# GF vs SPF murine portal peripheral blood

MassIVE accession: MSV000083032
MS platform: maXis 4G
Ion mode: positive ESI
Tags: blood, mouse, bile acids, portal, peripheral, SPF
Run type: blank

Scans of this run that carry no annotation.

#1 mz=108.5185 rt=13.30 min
98.0143:100 97.0100:28 106.0170:19 77.0220:7 90.1001:7 96.0134:7 76.0035:7 78.0008:6 80.9429:6 79.0004:6 85.0071:5 91.9429:5 95.0131:5 83.0003:5

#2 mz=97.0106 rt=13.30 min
97.0103:100 88.0057:32 79.0013:20 89.0055:5 94.0133:5 85.0077:4 88.0487:4

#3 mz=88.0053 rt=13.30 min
85.0080:100 88.0041:52 84.0031:37 86.0062:26 74.9984:25

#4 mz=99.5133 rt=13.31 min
97.0106:100 88.0051:61 98.0080:47 89.0035:19 78.9998:12 79.9970:7 96.0121:3 84.9959:3 93.0028:3 83.9967:2

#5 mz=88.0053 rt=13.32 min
85.0103:100 88.0043:71 82.0014:45 82.9979:36

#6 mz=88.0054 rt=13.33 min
88.0060:100 77.9997:88 86.0053:73 79.9972:41

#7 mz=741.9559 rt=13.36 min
264.2684:100 204.0867:80 186.0770:45 290.0869:44 630.6165:34 126.0564:30 144.0654:28 282.2795:19 366.1368:17 138.0547:17 632.6274:16 184.0706:14 127.0572:11 168.0638:11

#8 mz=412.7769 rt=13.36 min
337.2059:100 319.1938:33 86.0973:21 163.0165:20 339.2236:19 355.2158:16 320.1959:12 412.7726:10 181.0270:9 184.0691:9 347.2218:8 118.9171:7 323.2267:7 341.2411:7

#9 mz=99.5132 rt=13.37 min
97.0108:100 88.0050:62 87.0052:44 98.0071:39 89.0035:28 96.0101:25 78.0006:12 82.9974:6 84.0011:5 92.9456:4 79.0010:3 97.0945:3 90.9488:3 93.0024:2

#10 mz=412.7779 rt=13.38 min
337.2028:100 338.2124:38 319.1975:37 339.2253:28 355.2256:14 86.0986:14 320.1981:12 321.2085:11 365.2329:9 124.9999:8 412.7730:8 184.0744:8 230.8169:6 357.2369:6

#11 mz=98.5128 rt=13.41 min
87.0049:100 96.0104:75 97.0108:49 88.0051:37 78.0008:24 86.0058:7 79.9981:7 77.0014:7 82.9987:6 95.0136:6 95.0909:3 87.0520:3 96.0748:3 84.9437:3

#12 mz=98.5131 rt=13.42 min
87.0054:100 96.0097:56 88.0050:32 97.0112:27 77.9986:22 88.0248:12 82.9972:8 79.0005:7 89.0028:7 95.0132:6 79.0187:5 84.0000:4 86.0064:4 90.9487:4

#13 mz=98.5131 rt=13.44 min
87.0053:100 96.0101:91 78.0001:28 97.0102:24 88.0043:16 77.0021:5 82.9977:4 95.0084:3 79.0014:3 87.0985:2

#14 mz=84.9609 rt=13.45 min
84.9621:100

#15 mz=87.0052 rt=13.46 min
87.0040:100 82.9986:91 77.0028:86 76.0049:82 84.0149:75 85.0769:21

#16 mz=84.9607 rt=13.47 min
84.9609:100 82.4781:5 79.0007:2

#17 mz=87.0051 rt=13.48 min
77.0022:100 87.0060:84 84.9606:48 76.0024:34 75.9430:27 77.9996:19

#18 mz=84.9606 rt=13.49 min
84.9611:100 83.3397:5 78.9972:3

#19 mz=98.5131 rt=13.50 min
87.0055:100 96.0101:70 97.0110:13 77.9992:11 86.0069:7 88.0044:4 82.9971:3 87.1159:2

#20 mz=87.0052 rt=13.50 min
87.0046:100 84.0160:29 77.0019:14 81.9960:11 78.0047:8 85.0077:4

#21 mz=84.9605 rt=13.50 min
84.9607:100 80.0033:7

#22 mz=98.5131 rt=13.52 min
87.0050:100 96.0105:75 77.9994:16 97.0107:11 88.0061:8 82.9976:6 78.9998:3

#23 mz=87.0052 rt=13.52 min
77.0017:100 87.0053:83 75.0101:21 78.0012:15

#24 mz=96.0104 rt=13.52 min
87.0045:100 96.0099:42 86.0071:41 87.0839:33 74.9766:18 92.0424:17 92.9566:8

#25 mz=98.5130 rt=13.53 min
87.0051:100 96.0104:67 77.9992:20 97.0104:12 88.0235:10 88.0053:10 79.0192:4 78.9989:4 77.0015:3 95.0122:3 90.9477:2

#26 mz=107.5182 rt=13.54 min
87.0040:100 86.0076:98 96.0103:69 95.0124:62 93.0200:47 104.0191:35 77.0046:29 84.0164:23 97.9522:14 97.9932:12 79.9437:9 94.0099:8 77.0212:8 85.0068:8

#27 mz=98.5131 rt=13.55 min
87.0053:100 96.0101:72 97.0110:17 78.0000:16 88.0057:13 82.9973:7 86.0062:4 90.9489:3 95.0119:2

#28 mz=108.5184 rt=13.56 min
87.0053:100 96.0101:57 78.0001:22 86.0078:15 95.0123:11 82.9981:8 105.0157:5 77.0017:4 99.9495:3 90.9486:3 98.0159:2

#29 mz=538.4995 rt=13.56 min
498.4909:100 507.4958:85 489.4870:25 256.9655:22 433.4818:22 508.0010:20 220.9048:20 335.7925:18 516.5031:17 419.3455:17 186.0414:14 321.9239:14 496.5100:14 423.0891:14

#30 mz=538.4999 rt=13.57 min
507.4939:100 498.4912:79 484.7758:11 486.2656:11 318.7978:10 499.4924:9 420.8630:9 472.4480:8 508.4983:8 472.2976:8 489.7255:8 489.7639:8 131.9236:8 510.7335:8

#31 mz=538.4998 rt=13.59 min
507.4980:100 498.4915:83 509.9971:31 519.5012:27 519.0085:24 463.4590:21 330.2646:17 508.0053:17 480.4702:15 494.7314:14 140.9214:14 320.9211:13 461.7491:13 161.9775:13

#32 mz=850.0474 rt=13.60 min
808.0018:100 809.0186:15 850.0462:14 563.9657:10 299.9280:8 153.9859:6 320.9238:6 248.9154:6 212.9167:5 762.7240:5 693.9897:5 245.9335:4 744.2617:4 676.9901:4

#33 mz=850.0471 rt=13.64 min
807.9976:100 809.0024:28 675.9798:20 245.9361:13 563.9540:8 810.0119:8 227.9273:7 543.9500:7 236.9550:6 214.9212:6 655.9753:6 429.9531:6 206.9263:5 182.9739:5

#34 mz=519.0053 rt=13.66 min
507.5016:100 498.4962:62 498.9957:42 435.5302:35 442.4906:34 516.5052:34 319.8034:31 461.7696:30 451.4407:30 510.0072:30 350.8784:28 472.8646:27 474.2627:26 462.4911:25

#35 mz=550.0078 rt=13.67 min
526.9928:100 115.9600:35 527.4926:31 133.9710:27 527.9899:25 537.9962:14 538.4992:13 95.0075:11 536.9991:11 117.9607:11 525.9998:10 481.9974:9 528.9947:8 229.9249:8

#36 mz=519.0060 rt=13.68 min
498.4944:100 507.5010:67 498.9853:16 232.9259:15 456.7851:15 478.7673:13 116.9667:12 416.8041:12 437.2847:12 428.2581:12 451.4911:11 498.1951:11 313.8648:11 175.0287:11

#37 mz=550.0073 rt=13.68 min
526.9911:100 115.9609:52 527.4962:36 527.9938:25 528.9837:20 133.9706:18 470.9844:16 526.4949:12 537.0025:11 299.9313:10 519.4957:9 537.9916:8 525.9941:8 229.9250:8

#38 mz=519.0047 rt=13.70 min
498.5023:100 507.4945:97 480.5099:17 425.6945:16 356.2050:15 372.2310:15 323.2219:14 495.2456:14 212.8195:14 260.8526:14 430.1142:13 204.9332:13 296.0038:13 340.9121:13

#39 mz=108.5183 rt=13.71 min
87.0052:100 96.0103:51 95.0136:14 77.9999:13 86.0077:12 82.9981:6 105.0144:4 97.0008:3 99.9493:3 98.0153:3 81.9368:2

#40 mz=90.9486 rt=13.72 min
87.0054:100 88.0235:63 88.0061:51 79.0190:39 79.0003:27 86.0191:17 77.0182:15 81.9560:10 84.9944:9 77.9990:7 84.9480:7

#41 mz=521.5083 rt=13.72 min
498.4899:100 507.4944:46 507.9901:25 451.4824:23 499.0029:22 82.9845:17 345.1553:14 463.2875:14 186.9468:13 462.7911:13 480.9898:13 444.2842:13 334.7982:12 404.4537:12

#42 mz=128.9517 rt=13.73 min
128.9516:100 118.9702:12 118.9414:8 100.9905:7 114.9761:4 99.0255:4 106.0114:4 86.9559:4 104.0243:3 100.0195:3 113.9638:3 90.9486:3 117.9592:3 109.9420:3

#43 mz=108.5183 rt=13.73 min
87.0051:100 96.0104:61 77.9996:24 86.0082:9 95.0132:6 105.0163:5 99.9484:4 77.0020:3 106.0336:3 82.9973:3 81.9396:3 97.0116:3 98.0152:2

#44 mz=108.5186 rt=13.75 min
87.0054:100 96.0108:68 77.9997:27 86.0074:15 105.0174:8 99.9489:7 95.0102:5 82.9977:4 86.0285:4 81.9998:3 81.9394:3 99.0154:2 104.0221:2 93.0241:2

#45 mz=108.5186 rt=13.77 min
87.0049:100 96.0100:58 77.9998:19 86.0074:11 95.0116:10 105.0163:7 77.0012:4 97.0112:3 90.9490:3 82.9956:2 99.9485:2 98.0163:2 97.9925:2

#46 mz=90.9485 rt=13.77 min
88.0239:100 79.0188:56 88.0061:55 78.0000:43 87.0061:37 82.9976:20 79.9982:14 81.1157:7 89.0012:5

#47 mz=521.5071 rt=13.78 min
498.4889:100 507.4997:93 451.4911:38 442.4917:32 516.4988:28 499.0034:19 457.3490:18 236.9606:17 507.9859:16 305.8147:15 470.3377:15 455.2234:14 257.9139:14 437.3192:14

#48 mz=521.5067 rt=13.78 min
507.4950:100 498.4877:61 498.9931:42 451.4902:22 442.4875:20 508.0014:12 480.4946:11 238.9468:10 454.8395:9 429.8420:8 489.5171:8 438.7892:8 478.2660:8 402.7681:8

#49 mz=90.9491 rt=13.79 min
88.0062:100 87.0051:100 88.0229:80 79.0181:44 78.9995:36 89.0003:15 77.9992:13 84.0188:11 86.9414:7 86.0212:4 86.1071:4

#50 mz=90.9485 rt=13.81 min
88.0057:100 87.0058:55 74.9810:30 80.0191:28 83.9989:25 78.9956:24 90.9467:16

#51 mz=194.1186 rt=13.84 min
194.1204:100 164.9859:41 135.0424:29 124.9742:22 172.9498:18 170.9398:17 117.9370:17 151.9433:15 152.9320:14 155.9766:14 148.9897:13 123.0427:12 149.9075:12 187.9860:12

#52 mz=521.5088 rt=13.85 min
498.4915:100 507.4913:65 451.4883:16 357.9463:10 507.9899:10 457.8023:10 296.9459:10 407.2343:10 438.2683:10 319.3679:9 395.2933:9 463.3099:9 480.4800:9 313.2826:8

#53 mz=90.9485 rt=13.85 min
87.0049:100 88.0042:52 89.0029:30 86.0186:24 90.9480:23 81.9630:19 82.9848:14 88.0251:14

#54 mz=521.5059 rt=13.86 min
498.4933:100 507.5009:99 480.4752:28 516.4925:16 451.4948:13 498.4481:12 395.4845:12 452.8028:11 332.8967:11 438.3571:11 378.1166:11 444.3277:10 472.2403:10 489.7591:10

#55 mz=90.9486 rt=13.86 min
87.0057:100 88.0236:70 88.0061:69 90.9493:21 77.0155:20 87.9923:20 84.9947:19 89.0025:19 87.0289:16 77.9971:8

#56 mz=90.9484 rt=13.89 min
87.0068:100 88.0057:60 83.9982:31 77.9986:23 79.0202:22 89.0014:18 82.9980:17 88.0253:14 86.0182:12 79.0000:11

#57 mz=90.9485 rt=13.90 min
88.0050:100 87.0052:90 78.0018:81 88.0246:69 79.0176:26 90.9473:26 82.9971:23 89.0053:19 81.9401:19 78.9988:16

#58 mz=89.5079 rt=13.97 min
87.0050:100 78.0001:24 82.9966:7 86.0080:5

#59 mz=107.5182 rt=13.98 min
86.0075:100 96.0104:44 95.0126:40 93.0204:28 97.0187:19 95.0326:16 105.0148:15 104.0168:13 87.0040:13 77.0001:13 79.9414:9 96.9974:8 90.9049:7

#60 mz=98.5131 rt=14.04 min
96.0097:100 87.0050:77 77.9999:11 82.9969:9 97.0087:7 86.0060:6 88.0059:4 95.0129:4 95.9582:3

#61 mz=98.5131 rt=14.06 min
96.0110:100 87.0044:92 77.9999:16 86.0076:14 97.0106:9 95.0102:6 88.0249:3 89.9414:3

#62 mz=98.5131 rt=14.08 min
87.0054:100 96.0103:71 78.0005:8 86.0065:5 97.0116:5 95.0116:4 82.9991:4 88.0071:3 88.0222:2 90.9478:2

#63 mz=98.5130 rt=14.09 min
87.0051:100 96.0099:74 77.9999:17 97.0121:9 82.9975:5 86.0073:4 79.0041:4 95.0136:4 88.0223:2

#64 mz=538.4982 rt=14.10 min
507.4960:100 498.4874:81 498.9991:62 480.9164:24 284.7856:21 451.4879:21 497.8069:21 507.6091:19 213.8900:18 404.4903:18 186.0071:18 321.9041:18 224.8732:17 324.3064:17

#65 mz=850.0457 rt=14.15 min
807.9979:100 850.0477:33 809.0068:26 675.9807:11 175.9881:8 232.9140:6 245.9373:6 171.9994:5 236.9618:5 543.9625:5 320.9331:5 248.9144:5 460.0047:4 682.7502:4

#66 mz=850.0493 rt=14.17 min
807.9982:100 809.0071:21 850.0554:16 175.9882:8 243.9396:8 675.9732:7 809.0828:7 543.9641:6 339.9376:5 155.0001:5 684.4485:4 265.9673:4 245.9353:4 319.9210:4

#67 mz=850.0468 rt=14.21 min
808.0002:100 809.0110:19 850.0427:14 810.0065:6 245.9375:6 675.9825:5 807.9318:5 227.9256:4 175.9923:4 185.9533:4 635.9594:3 240.0091:3 246.9239:3 457.8769:3

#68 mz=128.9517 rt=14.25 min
128.9525:100 96.9588:8 126.0518:8 119.0071:7 88.9463:6 119.0522:6 110.0092:6 87.0449:5 100.0746:5 86.9651:5 110.9762:4 88.9612:4 104.9447:4 118.8953:3

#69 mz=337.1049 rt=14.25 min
337.1039:100 252.8803:14 241.9894:12 269.8906:12 308.8978:12 273.8858:12 177.9570:12 149.9436:11 230.9845:11 297.8828:11 247.1430:11 281.1102:11 290.9408:11 315.8807:11

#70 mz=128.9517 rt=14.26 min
128.9519:100 98.0349:11 114.0274:10 111.9672:10 78.9977:9 117.9592:9 83.0879:9 110.0168:9 88.9681:9 84.0711:8 84.9584:8 96.9609:8 82.0633:8 82.0152:8

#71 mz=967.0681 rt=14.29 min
922.0140:100 923.0195:26 545.9722:14 816.0868:14 245.9343:11 292.9668:10 229.9251:10 681.9434:10 232.9230:9 691.6483:9 479.1373:8 717.6674:8 772.6298:8 804.6545:8

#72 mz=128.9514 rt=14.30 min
128.9511:100 100.9917:18 88.9847:11 106.9913:11 126.0440:11 111.0815:10 98.9703:10 99.0299:9 114.9723:8 103.9542:7 111.9727:7

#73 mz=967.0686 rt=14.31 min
922.0109:100 923.0286:19 924.0244:16 789.9746:14 167.9388:11 822.2017:11 184.9649:10 830.2024:10 830.5483:10 171.1040:9 257.9489:9 728.6384:9 657.9697:9 443.7386:9

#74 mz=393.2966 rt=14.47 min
393.2944:100 369.9289:18 329.1861:16 256.9409:15 84.9598:15 347.9645:15 309.1656:14 139.0176:13 276.9911:13 310.8746:13 131.0016:13 301.8747:13 251.8752:13 190.9903:12

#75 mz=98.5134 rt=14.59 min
87.0051:100 96.0114:56 97.0076:16 82.9962:13 78.0008:12 95.9813:9 96.0898:9 79.0551:4

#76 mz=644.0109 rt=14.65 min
644.0173:100 515.4193:11 615.8047:10 600.8569:9 367.8675:9 580.7837:9 476.8510:9 497.3491:9 550.4575:8 407.0354:8 519.4761:8 249.0222:8 520.7533:8 329.2691:8

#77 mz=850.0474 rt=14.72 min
808.0040:100 809.0023:18 850.0422:13 675.9800:9 543.9600:8 245.9397:6 299.9220:5 319.9324:4 183.9576:4 320.9200:4 391.9330:4 577.7541:4 673.2330:3 810.0242:3

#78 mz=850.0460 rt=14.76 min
808.0017:100 850.0479:23 809.0099:13 675.9896:8 175.9863:6 563.9757:6 245.9389:5 299.9239:5 228.9095:4 248.9215:3 456.9414:3 655.9641:3 452.9520:3 810.0121:3

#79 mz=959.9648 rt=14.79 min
957.9977:100 959.9696:33 949.2767:16 921.9948:14 315.8708:14 768.1331:13 429.8524:13 469.2891:13 285.0012:13 276.9741:12 434.0034:12 632.7083:12 246.9230:12 782.3996:12

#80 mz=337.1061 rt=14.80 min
337.1041:100 187.9661:12 319.3757:11 140.0083:11 115.0756:10 120.9563:8 154.9868:8 236.2459:8 149.0231:8 294.8761:7 219.9487:7 157.0803:6 202.8403:6 315.1106:6

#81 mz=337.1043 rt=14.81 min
337.1051:100 296.8570:14 258.8877:13 144.8692:13 335.2341:12 268.8841:11 234.0595:11 243.0744:10 209.9762:10 321.0088:9 170.9886:8 272.8919:8 257.0103:7 167.0140:6

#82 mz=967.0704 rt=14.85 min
922.0070:100 923.0120:20 248.9213:10 410.4114:9 321.9242:9 480.8750:9 872.0185:9 341.9362:9 486.7856:9 776.7369:9 582.8259:8 737.7847:8 924.0117:8 83.0189:7

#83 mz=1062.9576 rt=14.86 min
1039.9449:100 789.9937:26 676.6759:23 849.2733:22 535.3641:21 429.9625:21 681.6533:21 495.8745:20 265.8908:19 432.8179:18 453.9542:18 480.3817:18 244.8913:17 478.9090:17

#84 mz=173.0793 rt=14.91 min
84.9605:100 125.9888:58 173.0789:51 150.0129:46 102.9758:37 131.9325:37 149.9424:32 154.9687:30 144.0006:28 128.9415:26 98.9889:19 89.9359:17 84.0885:15 97.0639:15

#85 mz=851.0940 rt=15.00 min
808.0038:100 808.9899:24 655.9682:16 675.9702:16 245.9357:15 563.9627:15 92.0321:10 431.9544:9 317.9349:7 451.9619:7 236.9570:7 339.9476:7 808.9064:7 453.9481:6
